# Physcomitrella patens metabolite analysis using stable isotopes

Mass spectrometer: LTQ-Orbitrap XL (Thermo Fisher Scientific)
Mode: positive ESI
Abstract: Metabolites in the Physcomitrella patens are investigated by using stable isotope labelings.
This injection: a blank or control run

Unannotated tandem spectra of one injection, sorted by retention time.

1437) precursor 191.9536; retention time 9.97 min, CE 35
s [above 50% of base peak]: m/z 176.9923

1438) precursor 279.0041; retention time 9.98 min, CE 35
s [above 50% of base peak]: m/z 237.8876; 204.9102
m [10-50%]: m/z 260.8568; 149.0746
w [below 10%]: m/z 193.1930; 201.0832; 167.0356; 234.9574; 263.0645; 252.9954; 221.1157

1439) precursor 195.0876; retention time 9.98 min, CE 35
s [above 50% of base peak]: m/z 139.1337; 155.0418
m [10-50%]: m/z 138.0603; 178.0163
w [below 10%]: m/z 178.9711; 152.0727; 172.8600; 111.1144

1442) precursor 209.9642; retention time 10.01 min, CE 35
s [above 50% of base peak]: m/z 191.9720; 193.0820
m [10-50%]: m/z 191.1931
w [below 10%]: m/z 194.0253; 195.0813

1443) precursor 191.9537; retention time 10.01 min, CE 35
s [above 50% of base peak]: m/z 177.0287

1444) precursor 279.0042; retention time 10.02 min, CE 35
s [above 50% of base peak]: m/z 204.8702; 237.9836
m [10-50%]: m/z 149.1473; 260.9494; 235.0919; 193.1610
w [below 10%]: m/z 167.1404; 263.1175; 201.2131; 221.1531; 207.0723; 264.1065; 223.1469; 222.2825; 251.1443

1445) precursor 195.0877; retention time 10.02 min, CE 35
s [above 50% of base peak]: m/z 154.9444; 138.0790
m [10-50%]: m/z 178.0155; 179.1582
w [below 10%]: m/z 152.0087; 111.0295; 168.2026; 172.9540

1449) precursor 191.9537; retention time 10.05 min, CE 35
s [above 50% of base peak]: m/z 176.9330

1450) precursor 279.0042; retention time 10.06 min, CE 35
s [above 50% of base peak]: m/z 237.8766; 204.9593
m [10-50%]: m/z 260.9016; 149.0174; 167.0309
w [below 10%]: m/z 237.2600; 263.0732; 235.0454; 201.1283; 193.1260; 223.0898; 207.1858; 221.1216; 253.1716; 243.1586

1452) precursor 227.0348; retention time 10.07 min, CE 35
s [above 50% of base peak]: m/z 209.0135
w [below 10%]: m/z 209.9889; 211.1402; 169.1050; 191.1915; 186.0818; 155.0811; 181.2209

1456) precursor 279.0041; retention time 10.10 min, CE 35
s [above 50% of base peak]: m/z 237.8632; 204.9789
m [10-50%]: m/z 260.9547; 149.1128; 193.0455
w [below 10%]: m/z 201.1332; 263.0564; 235.1355; 221.1484; 167.0742; 236.2875; 264.0172; 243.2743

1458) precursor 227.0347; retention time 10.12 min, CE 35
s [above 50% of base peak]: m/z 209.0176
m [10-50%]: m/z 186.0056
w [below 10%]: m/z 211.1529; 210.1581; 155.0052; 169.1639; 195.1866; 211.9655; 185.1558
